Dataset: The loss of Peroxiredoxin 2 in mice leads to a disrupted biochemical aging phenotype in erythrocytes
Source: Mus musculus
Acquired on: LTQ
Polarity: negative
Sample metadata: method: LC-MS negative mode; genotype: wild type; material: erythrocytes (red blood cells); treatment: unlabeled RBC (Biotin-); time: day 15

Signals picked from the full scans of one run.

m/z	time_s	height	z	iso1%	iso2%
638.0	332	1.0e4	-	-	-
358.6	332	8.5e3	-	-	-
426.4	332	7.7e3	-	-	-
881.3	332	5.1e3	-	-	-
262.4	332	4.1e3	-	-	-
260.1	332	4.0e3	-	-	-
613.6	332	3.5e3	-	-	-
204.2	332	1.8e3	-	-	-
341.3	332	1.3e4	-	-	-
459.4	332	1.1e4	-	-	-
419.5	332	9.3e3	-	-	-
835.3	332	8.6e3	-	-	-
571.6	332	6.9e3	-	-	-
720.5	332	6.6e3	-	-	-
384.6	332	6.2e3	-	-	-
408.5	332	6.2e3	-	-	-
398.4	333	1.0e4	-	-	-
884.3	333	7.3e3	-	-	-
461.3	333	7.3e3	-	-	-
664.7	333	7.2e3	-	-	-
847.2	333	7.0e3	-	-	-
342.5	333	5.6e3	-	-	-
661.7	333	5.1e3	-	-	-
485.4	333	4.3e3	-	-	-
501.5	333	4.2e3	-	-	-
886.5	333	3.9e3	-	-	-
263.2	333	3.8e3	-	-	-
142.2	333	3.6e3	-	-	-
819.3	333	1.0e4	-	-	-
420.5	333	9.2e3	-	-	-
883.3	333	8.1e3	-	-	-
669.1	333	7.8e3	-	-	-
470.8	333	5.3e3	-	-	-
310.4	333	5.1e3	-	-	-
842.3	333	5.0e3	-	-	-
586.5	333	4.8e3	-	-	-
555.5	333	4.5e3	-	-	-
554.6	333	4.4e3	-	-	-
810.1	333	1.2e4	-	-	-
427.0	333	9.7e3	-	-	-
